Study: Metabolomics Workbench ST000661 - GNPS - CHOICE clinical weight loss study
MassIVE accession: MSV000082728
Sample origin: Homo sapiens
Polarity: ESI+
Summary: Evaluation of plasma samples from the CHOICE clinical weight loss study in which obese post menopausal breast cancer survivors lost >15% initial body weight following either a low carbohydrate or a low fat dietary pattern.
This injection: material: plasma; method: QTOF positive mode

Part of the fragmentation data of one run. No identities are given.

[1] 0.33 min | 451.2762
59.0639 416
116.9720 127
195.0370 427
214.9532 34
232.9843 36
311.1097 41
390.9704 953
390.9957 70
416.2374 48
433.0203 49
433.1692 147
451.2811 999

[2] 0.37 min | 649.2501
275.0669 92
287.0677 188
291.0388 283
299.0432 234
299.1391 271
303.0377 229
307.0132 172
321.0211 131
469.0867 102
485.0564 379
551.1199 99
567.0057 157
567.1097 235
649.2474 999

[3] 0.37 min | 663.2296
275.0646 289
276.9014 338
291.0415 307
307.0134 496
319.0116 999
445.1863 537
455.0766 311
482.9281 254
498.8643 240
503.1874 280
522.9100 310
545.2040 246
580.8912 257
663.2283 597

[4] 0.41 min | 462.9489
94.9284 19
112.8944 132
114.8974 59
136.9401 92
138.9352 50
138.9530 15
166.9502 66
168.9498 125
236.9101 24
236.9220 15
267.0201 32
307.0147 999
364.9774 62
462.9493 353

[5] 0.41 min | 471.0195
136.9385 40
176.8755 78
193.0061 22
272.9432 42
274.9145 16
274.9337 16
291.0417 109
306.0454 17
307.0131 999
372.8297 39
372.9879 36
373.0500 46
389.0242 59
471.0201 212

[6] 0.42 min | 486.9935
136.9404 12
291.0394 28
306.0511 13
307.0134 999
389.0164 113
404.9899 31
486.9913 217

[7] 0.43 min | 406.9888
112.8965 86
136.9407 36
176.8757 55
210.8706 29
210.8839 16
306.0251 13
307.0136 497
308.0179 22
308.8502 104
308.8738 12
309.0118 999
362.9742 12
362.9966 14
406.9892 210

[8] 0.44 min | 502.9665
136.9408 16
306.0562 13
307.0142 999
404.9898 259
502.9678 200

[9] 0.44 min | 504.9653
112.8961 60
136.9424 90
210.8721 94
234.9162 50
307.0137 940
308.8497 163
309.0120 999
309.0408 45
332.8939 130
362.9781 101
404.9933 158
406.9917 474
460.9498 203
504.9665 481

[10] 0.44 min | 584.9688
136.9409 25
176.8782 14
234.9150 14
291.0379 27
307.0134 999
389.0167 123
404.9889 100
486.8421 14
486.9928 509
502.9702 39
524.9064 16
584.9700 239

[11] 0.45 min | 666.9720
176.8753 190
234.9186 60
307.0118 999
372.8313 91
389.0101 83
468.8782 57
470.8057 120
471.0220 80
486.9884 380
502.9670 88
568.7902 119
568.9933 223
604.8358 65
666.9706 502

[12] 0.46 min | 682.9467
136.9396 26
176.8765 65
234.9188 66
307.0136 999
307.0360 105
316.9276 32
389.0105 129
404.9910 292
486.9901 664
496.9742 71
502.9657 317
584.9699 290
622.9853 45
682.9494 667

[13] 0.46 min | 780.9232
136.9449 203
307.0149 918
389.0038 98
404.9921 150
486.9845 760
487.0107 109
502.9607 370
638.9814 125
682.8719 173
682.9393 592
682.9576 293
682.9917 130
720.9676 133
780.9246 999

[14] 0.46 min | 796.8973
176.8753 214
307.0168 880
404.9869 65
456.8440 517
502.8041 72
502.9642 542
532.7305 149
600.9420 119
600.9583 237
698.9374 999
714.8542 172

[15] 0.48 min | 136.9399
65.0408 153
65.0470 45
67.0563 15
80.0541 40
82.0293 31
82.0678 27
91.0580 21
92.0519 272
94.0669 76
107.0868 35
109.0775 176
120.0461 62
120.0765 37
136.9407 999

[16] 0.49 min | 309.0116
116.9682 36
144.9239 23
149.0221 35
149.0991 92
175.1461 25
195.0394 79
197.1291 40
198.0809 40
204.9056 27
226.0113 25
227.0574 57
249.0398 30
291.1950 32
309.0145 999

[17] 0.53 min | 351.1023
195.0360 186
197.0783 187
268.1716 327
310.0705 352
351.1025 999

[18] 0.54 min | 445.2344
59.0631 294
171.1183 18
195.0365 54
251.1308 33
283.1997 12
377.2590 61
377.2674 27
384.9816 28
427.0237 44
445.2385 999

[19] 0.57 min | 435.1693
59.0632 50
117.0104 107
129.0125 40
147.0209 111
159.0209 48
165.0302 245
183.0421 343
195.0349 35
229.0045 676
361.0965 31
375.0605 32
376.2596 495
379.1047 153
435.1696 999

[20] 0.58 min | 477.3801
60.0821 26
100.1165 22
102.0956 39
102.1290 261
195.0400 16
195.0488 23
376.2627 457
377.2612 65
378.2666 141
417.1201 46
459.2000 48
477.3780 999

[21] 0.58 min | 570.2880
116.9684 133
134.9785 26
152.9895 15
195.0361 999
376.2587 22
570.2897 629

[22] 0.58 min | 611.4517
134.9828 7
195.0351 29
203.1448 9
219.1754 292
235.1885 7
236.1593 16
292.2054 7
302.1821 10
376.2599 546
386.1761 10
398.2416 7
551.2711 8
609.5046 9
611.4553 999

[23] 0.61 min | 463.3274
88.0776 99
195.0343 20
269.1447 46
287.2038 48
342.0086 17
359.2155 18
376.2586 999
376.2914 36
444.9810 59
463.3297 800

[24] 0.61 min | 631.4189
127.0824 18
152.0598 16
165.0699 51
167.0849 999
253.0959 21
256.1703 959
297.0841 17
299.1397 45
331.1283 24
437.1982 38
571.0946 125
631.4182 335

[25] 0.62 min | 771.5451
376.2589 524
377.2625 994
378.2656 999
379.2702 513
393.2853 308
394.2887 719
395.2327 45
395.2925 753
396.2991 292
582.8510 43
583.3647 45
583.8721 47
754.5176 333
771.5488 569

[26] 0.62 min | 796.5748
376.2582 287
376.2909 15
377.2691 16
398.2457 12
419.9970 41
421.3170 999
796.5726 120

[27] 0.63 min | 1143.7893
376.2599 543
393.2864 944
751.5118 230
768.5387 999
1143.7888 241

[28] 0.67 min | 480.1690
116.9680 194
195.0352 999
201.0566 42
286.1461 215
299.1405 54
351.0457 51
383.9644 88
398.2426 100
407.1058 262
419.9435 61
419.9592 49
443.9858 95
462.1900 51
463.1663 333

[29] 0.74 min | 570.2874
116.9687 133
134.9783 29
152.9899 17
195.0359 999
376.2606 15
570.2880 809

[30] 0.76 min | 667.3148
129.0691 16
158.9763 19
158.9869 13
275.0410 250
376.2602 552
376.3033 7
606.9788 34
626.2328 17
650.1431 35
667.3171 999

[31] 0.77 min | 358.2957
85.0310 144
98.9781 19
144.1053 16
191.1078 30
197.1913 43
256.1534 17
256.9642 528
274.9795 22
299.2216 66
305.2493 19
317.0258 19
323.2598 42
341.0931 121
358.2949 999

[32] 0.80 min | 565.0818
116.9684 36
195.0365 275
268.9500 29
294.9998 16
310.9961 52
329.0076 136
353.0456 28
371.0544 999
565.0814 82

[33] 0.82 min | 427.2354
59.0638 418
59.0842 11
214.9482 27
232.9920 86
233.0092 14
263.0932 7
269.1417 30
369.0540 26
390.9734 9
410.2216 139
427.2338 999

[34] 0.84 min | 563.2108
59.0671 30
116.9685 132
134.9787 51
152.9865 17
193.0154 11
195.0357 999
369.0388 43
371.0519 43
502.9577 12
563.2104 199

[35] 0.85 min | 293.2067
98.9749 26
146.8737 127
148.8884 72
232.9832 341
256.9688 179
293.2090 999

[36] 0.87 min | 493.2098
117.0102 47
175.0145 83
175.0258 40
275.0702 97
313.1216 57
321.0247 69
331.1312 439
347.0796 56
377.0905 297
387.1920 193
395.1035 496
433.1570 212
451.1651 999
493.2128 654

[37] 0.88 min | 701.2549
116.9680 52
134.9799 11
152.9883 11
195.0357 578
387.2021 8
395.1078 10
451.1678 80
645.1934 129
699.0300 7
701.2554 999

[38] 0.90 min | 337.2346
174.9207 142
196.9508 50
214.9833 393
216.9498 211
235.9479 55
277.0286 565
278.0510 60
319.2727 320
337.2328 999

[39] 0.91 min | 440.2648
71.0873 270
71.0964 79
99.0066 122
131.0507 86
180.9790 969
195.0362 105
198.9905 667
321.2057 101
355.1067 71
368.2905 108
398.9028 75
421.9439 116
423.2408 999
440.2657 683

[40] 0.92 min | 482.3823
116.9690 188
134.9811 35
195.0366 999
196.0459 74
315.2395 45
401.3463 25
411.3221 56
411.3497 26
425.1111 39
426.1171 65
429.3407 166
447.3483 230
465.3482 116
465.3641 94

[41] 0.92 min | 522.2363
147.1185 21
260.9933 76
337.0247 198
391.8430 47
393.0882 410
393.1188 16
449.1485 999
466.1841 11
505.2006 20
505.2449 12
522.2330 111

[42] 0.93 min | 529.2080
195.0334 13
409.1741 280
417.0871 10
472.7339 22
473.1020 16
473.1474 999
529.2105 398

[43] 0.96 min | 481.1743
83.0508 37
113.0007 83
165.0314 33
175.0175 78
181.0247 85
195.0409 210
227.0493 34
231.0815 15
283.1083 64
313.1135 111
369.0554 63
420.9938 10
425.1125 613
481.1766 999

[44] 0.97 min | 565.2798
59.0637 35
116.9687 38
134.9774 14
192.8993 13
195.0355 309
252.9575 25
268.9529 21
295.0034 10
310.9950 41
329.0078 123
353.0466 30
371.0551 999
509.2206 54
565.2809 412

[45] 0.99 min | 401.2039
59.0644 999
195.0354 54
239.0709 237
289.0667 489
341.0927 779

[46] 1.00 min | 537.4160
116.9698 139
134.9836 31
195.0352 999
277.2169 15
479.2083 87
481.1718 214
519.3958 40
537.4093 21

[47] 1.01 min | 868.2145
184.0838 14
570.1663 40
614.1644 681
614.2006 25
618.0045 25
673.9733 104
674.1827 199
674.2131 108
808.1902 435
865.5068 29
868.2137 999

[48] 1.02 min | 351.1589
165.0702 45
193.0646 621
195.0377 49
202.0795 181
203.0862 66
231.0801 330
233.0570 35
233.0711 53
249.0574 220
249.0875 55
259.0740 112
277.0879 999
295.0900 70
351.1613 185

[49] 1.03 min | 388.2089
89.0601 20
116.9656 58
117.9797 116
175.0135 113
194.0731 30
195.0352 239
214.9501 126
262.0600 35
315.1334 999
371.1998 695
371.2241 124
388.2104 675

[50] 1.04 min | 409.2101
59.0644 734
116.9687 540
195.0354 999
215.0018 152
217.0283 235
308.2042 168
349.0307 45
390.9886 332

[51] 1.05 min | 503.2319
59.0659 44
116.9683 50
165.0343 42
195.0336 190
217.0981 174
237.0824 9
253.0896 46
309.0397 50
353.1871 86
443.2197 24
447.1663 24
447.1759 85
476.0699 25
503.2309 999

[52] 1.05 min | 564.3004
104.1117 57
195.0329 21
195.0490 6
236.9380 14
355.2060 8
372.0612 42
461.2111 38
504.3030 49
505.2300 429
505.2580 20
523.3289 30
547.3472 41
564.3048 999

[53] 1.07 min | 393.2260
57.0748 25
149.0233 315
167.0349 64
195.0338 46
199.1443 23
218.1342 33
232.9865 84
279.1569 14
292.2013 84
293.1791 38
293.1888 47
302.1850 29
357.0054 31
376.2596 999

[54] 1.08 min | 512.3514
104.1160 31
111.0606 9
124.9953 14
129.0496 19
184.0728 221
186.1025 12
363.2792 65
391.2717 8
409.2815 108
419.1648 35
468.3591 627
468.3885 99
512.3444 999

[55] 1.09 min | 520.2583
165.0379 21
184.0683 55
195.0351 34
217.0995 36
253.0884 39
447.1692 68
478.2020 35
503.2282 999

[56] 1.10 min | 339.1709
60.0871 29
98.9782 85
129.0728 170
145.0632 46
147.0783 115
158.9937 143
168.0764 49
212.1087 83
219.0134 28
227.0468 591
256.9648 999
283.1081 530
297.9898 33
339.1709 679

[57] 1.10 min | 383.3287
59.0653 22
81.0709 30
130.9289 32
157.0954 47
173.1329 12
218.9529 14
301.1422 180
342.0287 157
365.2958 72
383.3315 999

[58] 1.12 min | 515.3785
195.0415 87
217.0200 140
237.0808 113
321.2376 150
457.2953 104
515.3717 999

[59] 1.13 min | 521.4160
184.0712 101
184.0763 130
195.0355 209
311.2642 85
379.1572 31
485.3890 71
504.2409 401
521.4196 999

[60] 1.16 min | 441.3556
377.3362 482
405.3331 999
441.3525 521
